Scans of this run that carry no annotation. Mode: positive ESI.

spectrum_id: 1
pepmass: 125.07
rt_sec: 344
m_z: [55.0550,56.9655,60.9584,67.0549,69.0704,79.0183,79.0548,80.0499,81.0148,81.0339,81.0705,83.0495,84.0447,84.9601,85.0595,88.0236,90.0200,95.0494,95.0605,96.0685,97.0286,102.9705,107.0605,108.0444,109.0287,120.9808,123.0437,125.0709]
h: [1.86,8.17,1.52,1.62,1.50,8.26,3.34,1.73,5.56,2.72,4.37,1.51,3.49,100.00,1.49,6.13,4.47,4.12,2.51,4.28,1.79,20.45,1.72,1.78,1.69,6.84,2.06,59.96]

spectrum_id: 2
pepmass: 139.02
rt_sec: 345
m_z: [56.9655,69.0704,78.9501,80.9455,81.0704,83.0496,93.0702,95.0496,95.0860,97.0652,97.9916,98.9557,98.9844,112.0394,114.9709,115.9700,116.9662,117.9657,121.0285,121.1010,134.9760]
h: [14.09,1.21,1.12,11.66,3.18,1.47,2.99,1.46,2.28,1.44,1.47,5.80,8.37,4.29,8.60,9.05,100.00,1.71,2.05,1.09,1.49]

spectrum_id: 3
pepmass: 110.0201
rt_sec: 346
m_z: [55.0550,56.9655,67.0549,69.0705,70.0131,72.9378,77.9992,79.0183,86.0069,87.0044,88.0046,88.0235,96.0096,97.0099,97.0285]
h: [1.77,21.00,1.52,1.26,3.16,1.67,3.30,30.00,5.62,100.00,6.29,30.10,17.47,6.41,2.53]

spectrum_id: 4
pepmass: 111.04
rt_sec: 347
m_z: [55.0550,56.9655,67.0548,70.0132,72.9377,77.9990,79.0183,86.0070,87.0044,88.0045,88.0235,89.0022,96.0096,97.0099,97.0286,98.0076,111.0439]
h: [1.70,25.59,2.31,2.86,2.37,4.25,34.62,3.31,100.00,7.26,36.11,2.55,18.80,6.83,3.45,3.39,2.15]

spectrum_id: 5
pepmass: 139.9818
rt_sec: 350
m_z: [56.9655,67.0549,79.9493,80.9455,81.0340,81.0704,83.0496,95.0495,95.0859,97.0651,98.9558,98.9845,100.0762,112.0395,113.9640,114.9711,115.9702,116.9662,117.9660,121.0285,131.9743,137.9865,138.0547,139.9819]
h: [12.79,1.88,1.77,17.77,1.74,3.15,1.46,2.06,6.08,1.47,8.09,8.37,3.95,2.72,3.02,4.60,8.24,100.00,7.16,2.16,1.67,2.78,1.36,72.46]

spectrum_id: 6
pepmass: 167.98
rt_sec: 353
m_z: [81.0705,84.9601,85.9633,102.9705,107.0856,109.0650,116.9661,120.9807,123.0801,124.0868,125.0708,125.0902,125.9860,126.9718,128.0191,128.9506,139.1224,139.9818,140.9508,142.9805,143.9965,144.9607,144.9818,144.9973,146.9612,151.1113,166.0970,167.9766]
h: [1.40,100.00,1.59,18.90,2.67,1.33,8.40,5.00,1.51,17.13,1.46,1.51,5.80,2.39,1.49,3.56,1.51,8.17,1.94,1.30,6.65,4.21,1.72,1.43,3.23,1.43,6.29,17.93]

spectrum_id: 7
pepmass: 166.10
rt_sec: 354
m_z: [84.9601,102.9705,116.9662,118.9627,120.0808,120.9809,124.0869,125.0710,125.0900,125.9861,139.1226,139.9818,140.9821,141.9783,142.9662,142.9784,143.9965,144.9604,162.0068,166.0970]
h: [100.00,18.62,3.63,1.20,1.00,5.79,26.88,2.57,1.81,5.82,1.75,5.08,1.73,5.21,1.57,1.98,8.95,1.94,1.32,10.90]

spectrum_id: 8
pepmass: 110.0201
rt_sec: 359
m_z: [55.0550,56.9655,67.0549,69.0706,70.0131,72.9377,77.9992,79.0183,86.0068,87.0044,88.0045,88.0235,96.0096,97.0098,97.0286]
h: [1.08,17.15,1.59,1.09,2.40,1.84,3.78,22.71,5.05,100.00,5.21,27.29,19.24,5.17,1.88]

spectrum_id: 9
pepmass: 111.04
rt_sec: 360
m_z: [55.0549,56.9655,67.0548,69.0705,70.0132,72.9375,77.9991,79.0183,86.0067,87.0044,88.0047,88.0235,89.0023,96.0096,97.0097,97.0286,98.0075,109.1019,111.0440]
h: [2.26,26.44,2.99,2.96,3.01,2.66,4.79,36.65,2.40,100.00,8.65,40.19,3.47,19.67,9.09,2.51,4.06,1.60,2.96]

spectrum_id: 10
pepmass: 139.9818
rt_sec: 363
m_z: [56.9655,69.0705,71.0497,72.9375,79.9492,80.9455,81.0705,93.0703,95.0496,95.0858,97.0650,98.9557,98.9845,100.0759,112.0392,113.9637,114.9709,115.9702,116.9662,117.9661,121.0284,131.9741,137.9864,139.9818]
h: [13.18,1.53,1.80,1.48,2.07,19.78,3.28,1.72,2.23,5.87,1.50,7.57,9.66,4.35,2.29,3.62,4.39,8.48,100.00,8.39,2.02,2.15,2.88,73.00]

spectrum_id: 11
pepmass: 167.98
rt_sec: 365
m_z: [81.0702,84.9601,93.0702,95.0857,102.9705,107.0855,109.1014,116.9662,120.9809,124.0868,125.0708,125.0901,125.9861,126.9720,128.0192,128.9504,139.1225,139.9818,140.9507,142.9805,143.9964,144.9603,144.9827,144.9971,146.9609,162.0074,166.0971,167.9766]
h: [1.45,100.00,1.43,1.52,17.03,3.15,1.57,8.18,4.28,17.65,1.93,1.65,5.36,2.17,1.47,3.12,1.90,8.23,1.32,1.31,7.26,3.92,2.03,1.34,2.36,1.26,7.39,17.49]

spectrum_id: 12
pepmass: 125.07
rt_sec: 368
m_z: [55.0550,56.9656,67.0548,67.9354,69.0706,79.0184,79.0546,80.0500,81.0147,81.0339,81.0704,83.0498,83.0608,84.0449,84.9602,88.0236,90.0200,95.0496,95.0606,96.0448,96.0687,102.9705,107.0604,108.0447,109.0286,120.9809,123.0438,125.0709]
h: [1.53,9.23,1.80,1.50,1.90,9.06,3.02,1.90,5.08,1.78,4.95,1.63,2.82,2.92,100.00,7.62,5.22,4.24,2.24,1.74,4.26,19.40,1.44,1.46,1.47,6.82,2.13,57.96]

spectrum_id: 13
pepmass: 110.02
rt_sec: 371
m_z: [55.0551,56.9655,67.0548,69.0705,70.0132,72.9376,77.9991,79.0183,83.0495,86.0069,87.0044,88.0046,88.0235,93.0703,96.0097,97.0098,97.0287]
h: [1.64,22.64,2.42,1.78,3.92,1.54,5.60,37.11,1.32,5.35,100.00,7.49,29.96,1.12,11.94,7.01,1.03]

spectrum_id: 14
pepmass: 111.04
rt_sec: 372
m_z: [55.0550,56.9655,67.0549,68.0501,69.0454,69.0704,70.0132,72.9376,77.9992,79.0183,83.0496,86.0069,87.0045,88.0046,88.0235,89.0024,90.9483,93.0704,96.0097,97.0099,97.0288,98.0075,108.9585]
h: [1.32,26.76,1.98,1.00,1.14,1.47,3.44,1.98,6.29,39.14,1.12,3.33,100.00,7.65,32.30,2.77,1.31,1.27,12.32,8.11,1.77,4.35,1.47]

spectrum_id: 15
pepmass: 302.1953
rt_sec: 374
m_z: [62.0607,81.0704,84.0812,95.0855,102.0916,103.0949,123.1169,124.1204,128.1070,226.8935,237.9080,302.1953]
h: [6.26,4.86,3.37,1.60,100.00,5.08,29.00,3.24,3.94,2.56,2.73,15.62]

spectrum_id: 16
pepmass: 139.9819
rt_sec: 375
m_z: [56.9655,67.0549,71.0499,80.9455,81.0704,81.9456,83.0497,93.0702,95.0493,95.0858,97.0651,98.9559,98.9845,100.0762,112.0394,113.9635,114.9711,115.9702,116.9662,117.9660,131.9741,137.9865,139.9819]
h: [12.19,1.76,2.12,21.78,3.00,1.87,1.85,1.06,1.80,5.99,1.99,8.07,9.92,3.38,1.72,2.98,4.38,9.75,100.00,7.24,1.99,3.24,74.66]

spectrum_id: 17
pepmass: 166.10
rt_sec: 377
m_z: [84.9601,102.9705,116.9662,118.9630,120.0809,120.9808,124.0869,125.0709,125.0899,125.9862,126.9719,139.1227,139.9819,140.9821,141.9785,142.9663,142.9785,143.9965,144.9606,162.0070,166.0971]
h: [100.00,18.33,3.88,1.05,1.54,5.24,29.13,3.28,1.44,5.52,1.03,1.44,4.48,1.76,5.83,1.28,1.83,8.04,2.06,1.30,14.32]

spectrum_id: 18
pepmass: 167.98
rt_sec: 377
m_z: [84.9601,85.9637,93.0705,95.0861,102.9705,107.0858,116.9662,120.9809,124.0870,125.0709,125.0902,125.9862,126.9719,128.0187,128.9506,139.1230,139.9820,140.9510,142.9664,142.9800,143.9966,144.9606,144.9832,144.9977,146.9613,162.0073,166.0973,167.9767]
h: [100.00,1.75,1.47,1.65,19.63,2.90,9.74,6.23,18.42,2.40,2.52,5.44,2.43,1.53,4.09,1.75,9.06,1.66,1.34,1.55,8.11,3.80,1.59,1.63,3.12,1.61,7.12,19.09]

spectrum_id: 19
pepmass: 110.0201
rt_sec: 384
m_z: [55.0550,56.9655,67.0549,69.0453,69.0705,70.0132,72.9377,77.9991,79.0183,83.0495,86.0069,87.0045,88.0046,88.0235,96.0097,97.0098,97.0285]
h: [1.78,22.00,1.79,1.09,1.14,2.67,1.55,4.71,31.69,1.11,5.40,100.00,6.52,30.57,17.76,7.61,2.36]

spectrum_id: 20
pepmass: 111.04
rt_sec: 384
m_z: [55.0298,55.0551,56.9655,67.0549,69.0705,70.0131,70.9424,72.9377,77.9992,79.0183,83.0496,86.0069,87.0045,88.0045,88.0235,89.0025,96.0096,97.0099,97.0287,98.0076,108.9583]
h: [2.64,1.85,27.00,2.65,1.98,2.20,1.08,1.94,3.07,34.77,1.18,1.17,100.00,7.81,39.50,3.45,17.63,8.75,3.23,5.27,1.06]

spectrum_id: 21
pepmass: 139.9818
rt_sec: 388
m_z: [56.9655,67.0549,69.0704,78.9501,79.9494,80.9455,81.0704,81.9454,83.0495,93.0702,95.0496,95.0859,97.0651,98.9559,98.9845,100.0761,112.0395,113.9638,114.9711,115.9701,116.9662,117.9662,121.0284,123.0804,137.9864,139.9819]
h: [12.74,1.89,1.70,1.43,2.40,18.51,2.11,1.72,1.93,1.45,2.18,5.72,2.06,6.20,8.18,4.12,1.53,2.98,4.20,7.85,100.00,8.36,1.75,1.37,2.43,72.17]

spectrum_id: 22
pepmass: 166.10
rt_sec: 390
m_z: [84.9599,102.9702,116.9660,118.9627,120.0806,120.9805,124.0866,125.0706,125.0898,125.9859,139.1225,139.9815,140.9817,141.9780,142.9660,142.9783,143.9961,144.9598,144.9819,162.0070,166.0967]
h: [100.00,20.92,4.66,1.35,1.46,7.14,29.13,3.12,1.92,5.64,1.83,5.75,1.81,5.91,1.98,1.66,8.68,2.04,1.04,1.36,13.34]

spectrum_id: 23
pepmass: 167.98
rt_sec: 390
m_z: [81.0703,84.9599,95.0854,102.9702,105.0384,107.0853,109.0647,116.9659,120.9804,124.0865,125.0704,125.0895,125.9858,126.9714,128.0184,128.9503,139.1218,139.9814,140.9502,143.9961,144.9601,144.9820,144.9973,146.9606,154.9682,162.0068,166.0967,167.9762]
h: [1.44,100.00,1.66,21.30,1.52,2.34,1.49,10.38,8.62,20.34,2.55,1.99,5.14,2.56,1.49,2.83,2.22,9.96,2.04,8.77,4.12,1.75,1.59,3.26,1.42,1.68,8.19,21.29]

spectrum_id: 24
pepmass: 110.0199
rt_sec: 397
m_z: [55.0298,55.0551,56.9655,67.0549,69.0704,70.0131,72.9376,77.9991,79.0183,81.0704,83.0495,86.0068,87.0044,88.0045,88.0235,90.9481,96.0096,97.0098,97.0286]
h: [1.54,1.83,19.35,1.88,1.48,3.20,2.04,6.60,31.84,1.14,1.13,6.15,100.00,6.96,25.95,1.18,13.76,6.85,1.49]

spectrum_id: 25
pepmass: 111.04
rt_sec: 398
m_z: [55.0298,55.0550,56.9655,67.0548,68.0499,69.0706,70.0131,72.9373,77.9991,79.0183,83.0495,86.0065,87.0044,88.0047,88.0235,89.0024,92.0462,96.0095,97.0099,97.0285,98.0073,98.8792,109.1015,111.0437]
h: [1.56,1.43,21.17,1.37,1.03,1.45,2.08,1.06,1.96,35.03,1.49,1.56,100.00,7.92,28.49,2.34,1.09,19.79,7.22,1.81,2.27,1.06,1.20,1.40]

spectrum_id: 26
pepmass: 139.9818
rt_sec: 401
m_z: [56.9655,67.0547,79.9493,80.9455,81.0705,93.0702,95.0859,97.0650,98.9558,98.9845,100.0759,113.9640,114.9711,115.9701,116.9662,117.9661,118.9629,121.0288,131.9742,137.9867,138.0542,139.9819]
h: [12.45,1.95,2.09,19.91,2.82,1.79,4.47,1.94,8.23,8.31,3.67,3.52,4.95,8.09,100.00,7.34,1.51,1.60,1.71,2.90,1.42,74.12]

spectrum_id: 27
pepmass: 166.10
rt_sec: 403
m_z: [84.9601,102.9705,116.9662,118.9631,120.0806,120.9808,124.0869,125.0708,125.0900,125.9862,126.9718,139.1226,139.9818,140.9818,141.9785,142.9663,142.9785,143.9964,144.9608,148.0863,162.0069,166.0971]
h: [100.00,18.41,4.83,1.38,1.40,5.96,28.08,3.15,1.86,6.12,1.06,1.27,5.18,1.78,6.05,2.28,1.62,8.26,2.13,1.29,1.16,13.62]

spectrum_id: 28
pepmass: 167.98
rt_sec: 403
m_z: [81.0706,84.9601,95.0858,102.9705,105.0390,107.0858,109.0648,109.1018,116.9662,120.9809,123.0806,124.0869,125.0710,125.0901,125.9861,126.9720,128.0192,128.9509,139.1229,139.9819,140.9508,142.9802,143.9966,144.9607,144.9820,146.9612,166.0970,167.9768]
h: [1.53,100.00,1.54,19.75,2.56,2.98,1.96,1.45,10.19,6.24,1.54,18.77,2.07,2.48,5.27,2.36,1.78,3.64,1.79,9.32,1.75,1.38,8.47,4.57,2.05,3.31,7.51,21.51]

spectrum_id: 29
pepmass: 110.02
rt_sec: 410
m_z: [55.0299,55.0550,56.9655,67.0548,69.0705,70.0132,72.9377,77.9991,79.0183,81.0703,83.0495,86.0069,87.0044,88.0046,88.0235,96.0096,97.0098,97.0285,98.0075]
h: [1.32,1.95,22.22,2.92,1.68,3.35,1.67,4.90,38.38,1.14,1.43,5.11,100.00,8.54,28.93,13.43,7.87,2.15,1.28]

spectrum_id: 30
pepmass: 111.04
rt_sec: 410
m_z: [55.0549,56.9655,67.0546,69.0705,70.0132,72.9376,77.9992,79.0183,83.0497,86.0067,87.0044,88.0045,88.0234,89.0022,90.9479,95.0123,96.0095,97.0098,97.0287,98.0076]
h: [1.21,22.12,2.36,1.42,3.23,2.29,5.88,37.72,1.34,2.89,100.00,7.45,28.88,3.83,1.45,1.25,13.44,6.87,1.84,3.20]

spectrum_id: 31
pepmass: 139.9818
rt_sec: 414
m_z: [56.9655,67.0547,71.0497,78.9500,80.9455,81.0703,81.9452,83.0495,93.0701,95.0857,97.0651,98.9558,98.9844,100.0759,113.9639,114.9709,115.9701,116.9661,117.9660,118.9629,131.9740,137.9869,139.9818]
h: [10.55,1.57,1.41,1.33,18.49,2.00,1.41,2.27,1.55,5.80,2.27,7.68,7.19,4.62,2.85,4.40,7.68,100.00,7.46,1.47,1.72,2.88,72.36]

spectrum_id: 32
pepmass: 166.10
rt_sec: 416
m_z: [84.9601,102.9705,116.9661,118.9628,120.0810,120.9807,124.0869,125.0709,125.0902,125.9861,126.9716,139.1222,139.9817,140.9506,140.9813,141.9785,142.9662,142.9785,143.9965,144.9605,148.0862,162.0065,166.0970]
h: [100.00,15.71,4.01,1.35,2.24,4.81,32.25,2.98,2.09,5.76,1.33,1.67,6.07,1.07,2.04,6.21,2.18,1.79,7.24,2.18,1.92,1.43,13.79]

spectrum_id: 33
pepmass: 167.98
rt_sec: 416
m_z: [81.0702,84.9601,85.9634,93.0702,95.0858,102.9704,105.0389,107.0857,116.9661,120.9809,123.0800,124.0868,125.0709,125.0900,125.9861,126.9719,128.0192,128.9508,139.1224,139.9818,140.9507,143.9965,144.9604,146.9608,154.9688,162.0067,166.0971,167.9766]
h: [1.59,100.00,1.52,1.79,1.55,16.42,2.35,2.89,10.42,4.66,1.41,19.62,2.00,1.91,6.39,2.73,1.95,3.98,1.53,9.81,1.50,7.48,4.09,3.22,1.44,1.36,7.82,21.81]

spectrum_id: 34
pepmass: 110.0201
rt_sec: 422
m_z: [55.0550,56.9655,67.0548,69.0453,69.0705,70.0130,72.9376,77.9992,79.0183,83.0496,86.0069,87.0044,88.0045,88.0234,90.9482,96.0096,97.0097,97.0287]
h: [1.37,21.09,2.43,1.17,1.68,3.62,1.36,6.05,35.67,1.69,4.05,100.00,8.35,24.41,1.03,12.32,7.49,1.32]

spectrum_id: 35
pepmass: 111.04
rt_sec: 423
m_z: [55.0550,56.9655,67.0548,69.0705,70.0131,72.9376,77.9991,79.0183,83.0495,86.0067,87.0044,88.0045,88.0234,89.0023,90.9479,95.0130,96.0096,97.0097,97.0284,98.0075,108.9583,109.0760]
h: [1.50,22.19,2.38,2.12,3.59,1.73,4.91,32.98,1.37,4.16,100.00,6.62,24.58,3.66,1.30,2.39,12.89,8.13,1.83,3.30,1.10,1.03]

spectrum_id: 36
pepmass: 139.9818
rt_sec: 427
m_z: [56.9655,67.0548,74.0973,79.9494,80.9455,81.0703,83.0497,93.0703,95.0496,95.0859,97.0651,98.9559,98.9844,100.0760,113.9639,114.9711,115.9702,116.9662,117.9662,121.0284,123.0805,131.9742,137.9863,139.9819]
h: [12.74,1.52,1.11,1.89,19.29,2.97,1.70,1.74,1.92,5.07,2.38,7.96,9.95,4.25,3.23,5.58,8.07,100.00,8.94,1.61,1.40,1.51,3.01,70.95]

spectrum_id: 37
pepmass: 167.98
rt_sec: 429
m_z: [81.0704,84.9601,85.9635,102.9705,105.0388,107.0860,109.1011,116.9663,120.0807,120.9807,124.0869,125.0710,125.0906,125.9862,126.9720,128.0190,128.9507,139.1230,139.9819,142.9809,143.9965,144.9604,144.9823,144.9976,146.9613,151.1116,166.0970,167.9767]
h: [1.77,100.00,1.70,16.52,1.96,2.75,1.63,10.71,4.10,4.39,24.77,2.97,2.20,6.59,2.55,1.65,4.13,2.07,11.20,1.90,7.84,4.81,1.89,1.79,3.74,1.62,9.70,21.11]

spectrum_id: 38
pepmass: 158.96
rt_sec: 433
m_z: [55.9351,69.0701,72.0451,72.9376,73.9453,88.9688,89.9403,90.9480,95.0860,97.0652,97.9688,101.9501,106.9921,107.9507,113.0598,113.9637,114.9716,115.9637,125.0022,125.9610,128.9506,131.9741,132.0655,135.9451,141.9577,146.9611,153.9554,157.0831]
h: [40.01,2.23,4.33,12.28,3.60,16.26,2.79,15.71,4.45,2.47,2.69,2.28,9.17,13.17,4.03,57.47,9.20,2.20,15.05,4.53,84.03,18.13,2.22,46.78,3.09,32.64,22.28,100.00]

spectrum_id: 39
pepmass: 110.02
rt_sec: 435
m_z: [56.9655,67.0548,69.0452,70.0130,72.9375,77.9991,79.0183,86.0068,87.0044,88.0046,88.0235,90.9481,96.0096,97.0098,97.0286]
h: [15.41,1.93,1.02,2.78,1.87,4.91,23.14,4.42,100.00,7.00,20.34,1.05,13.71,6.04,1.66]

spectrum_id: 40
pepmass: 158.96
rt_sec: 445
m_z: [55.9351,57.0341,69.0703,72.0449,72.9375,73.9453,88.9686,89.9400,90.9480,97.9691,101.9499,106.9920,107.9506,113.0597,113.9638,114.9714,117.9346,125.0021,125.9607,128.9505,131.9740,132.0655,135.9451,137.9868,141.9584,146.9610,153.9555,157.0831]
h: [25.93,2.05,2.00,2.41,3.34,1.77,8.61,2.27,6.06,1.81,1.82,2.56,6.57,1.78,16.28,7.71,1.84,8.61,4.99,44.48,6.23,3.12,30.42,1.64,2.10,16.19,8.16,100.00]

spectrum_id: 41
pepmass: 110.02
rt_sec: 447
m_z: [55.0551,56.9655,67.0548,69.0705,70.0132,77.9991,79.0183,83.0497,86.0067,87.0044,88.0045,88.0235,90.9481,96.0096,97.0099,97.0286]
h: [1.50,23.06,2.00,1.46,3.02,6.41,35.13,1.18,5.00,100.00,9.66,26.78,1.42,14.11,8.19,1.20]

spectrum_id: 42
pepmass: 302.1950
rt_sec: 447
m_z: [62.0607,81.0703,84.0812,102.0915,103.0947,123.1168,124.1201,128.1069,302.1953]
h: [6.84,4.42,2.24,100.00,4.72,28.56,2.79,3.52,15.60]

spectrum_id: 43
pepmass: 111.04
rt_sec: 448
m_z: [55.0550,56.9655,67.0548,69.0704,70.0132,72.9376,77.9992,79.0183,83.0496,86.0066,87.0044,88.0047,88.0235,89.0023,90.9480,96.0096,97.0098,97.0287,98.0075,106.0150,108.9584,109.0760]
h: [1.99,24.06,2.00,2.06,3.52,2.04,5.51,36.99,1.30,2.57,100.00,9.01,29.27,3.46,1.21,13.99,8.95,2.01,4.84,1.06,1.03,1.17]

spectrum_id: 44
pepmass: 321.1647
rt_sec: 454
m_z: [70.0657,84.0447,86.0967,96.0446,98.0603,107.9669,126.0549,127.0389,138.0547,139.0582,144.0652,145.0686,149.0229,157.0833,168.0652,169.0685,173.1279,186.0757,187.0795,218.9285,258.8870,267.8823,276.1067,276.8973,285.8938]
h: [1.90,2.06,1.61,1.98,4.70,1.26,16.33,1.28,100.00,8.36,19.97,1.55,1.62,4.20,28.52,2.91,1.63,17.55,2.16,1.13,3.29,3.12,4.91,3.03,1.92]

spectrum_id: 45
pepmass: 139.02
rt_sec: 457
m_z: [56.9655,69.0704,74.0968,78.9500,79.0546,79.9493,80.9454,81.0338,81.0703,83.0496,91.0544,93.0701,95.0313,95.0491,95.0858,97.0650,97.9915,98.9556,98.9844,114.9709,115.9701,116.9661,117.9658,121.0284,122.0593,134.9765,137.0589]
h: [25.44,1.32,1.18,1.26,1.01,1.00,11.11,1.07,3.30,1.62,1.01,2.88,1.17,1.09,2.64,1.40,2.30,4.90,16.39,8.55,9.49,100.00,1.65,1.86,1.06,1.07,1.08]

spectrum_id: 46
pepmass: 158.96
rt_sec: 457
m_z: [55.9351,70.9585,72.0451,72.9376,73.9454,88.9688,89.9399,90.9480,92.0401,97.0650,97.9692,106.9920,107.9507,113.0601,113.9636,114.9714,117.9349,117.9599,125.0025,125.9606,128.9505,131.9740,135.9450,142.1089,143.1724,146.9611,153.9554,157.0831]
h: [18.37,1.30,1.32,5.11,1.11,6.88,1.34,2.37,1.29,1.41,1.34,2.49,5.51,1.71,17.63,7.53,1.34,1.31,7.35,1.61,32.89,2.59,19.79,1.20,1.28,10.66,7.57,100.00]

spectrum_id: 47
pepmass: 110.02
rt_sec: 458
m_z: [56.9655,67.0547,70.0131,72.9377,77.9994,79.0183,86.0066,87.0044,88.0046,88.0235,96.0096,97.0098,97.0285]
h: [23.74,2.70,1.92,1.71,3.39,33.45,3.65,100.00,7.02,30.57,18.64,8.62,2.56]

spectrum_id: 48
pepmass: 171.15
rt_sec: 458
m_z: [70.0657,72.0450,81.0704,83.0860,84.0812,84.9600,88.9531,89.0713,89.9400,107.9506,112.0757,124.0755,125.9607,128.9506,129.1021,130.1057,130.9662,146.9610,148.9766,149.9402,153.1018,154.1054,169.0967,171.1487]
h: [2.17,3.93,1.00,1.27,3.12,1.05,1.24,7.95,1.50,1.63,2.35,1.01,1.52,4.71,100.00,5.86,5.43,4.16,15.89,1.82,12.66,1.53,3.52,16.65]

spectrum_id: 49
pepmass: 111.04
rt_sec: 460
m_z: [55.0550,56.9655,67.0548,68.0501,69.0452,69.0703,70.0130,72.9377,77.9992,79.0183,83.0497,86.0068,87.0044,88.0045,88.0235,89.0022,90.9479,96.0095,97.0098,97.0284,98.0076,109.0763]
h: [1.97,22.41,2.09,1.22,1.44,1.90,3.18,1.69,3.87,34.01,1.44,3.04,100.00,9.44,26.66,4.58,1.23,14.33,9.63,1.82,4.52,1.34]

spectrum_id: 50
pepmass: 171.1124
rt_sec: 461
m_z: [70.0656,72.0450,83.0861,84.0812,88.9530,89.0713,89.9402,107.9507,111.0553,111.0916,112.0758,124.0758,125.9609,128.9507,129.1021,130.1057,130.9662,146.9611,148.9767,153.1018,169.0967,171.1123]
h: [1.67,4.59,1.48,6.01,1.05,8.13,1.93,1.96,1.16,1.29,2.63,1.73,1.18,3.80,100.00,6.12,4.30,2.40,10.14,10.39,1.27,12.38]

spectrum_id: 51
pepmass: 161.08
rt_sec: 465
m_z: [55.9351,72.9376,79.9492,80.9454,84.9602,90.9481,98.9558,101.9501,102.9704,113.9637,114.9712,115.9698,116.9661,119.9606,125.9608,128.9507,131.9742,132.0651,134.0807,135.9449,137.9709,137.9866,138.9856,139.9819,146.9611,153.9556,159.0894,161.0818]
h: [3.95,1.79,1.50,6.06,8.08,1.84,1.42,7.08,1.32,7.51,3.48,2.82,12.63,4.28,1.37,4.56,4.02,1.98,1.30,2.50,2.89,14.06,14.88,74.76,3.27,2.58,1.54,100.00]

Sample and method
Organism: Nostoc punctiforme
Instrument: Q Exactive
Preparation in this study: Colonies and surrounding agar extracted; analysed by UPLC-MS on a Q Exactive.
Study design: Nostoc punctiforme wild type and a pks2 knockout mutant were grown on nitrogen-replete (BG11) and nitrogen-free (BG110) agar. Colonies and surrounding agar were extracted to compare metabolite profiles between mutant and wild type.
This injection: genotype: wild type; extract: colony and surrounding agar; medium: BG11 agar (with nitrogen); strain: ATCC 29133 (PCC 73102)
Study: Nostoc punctiforme ATCC 29133
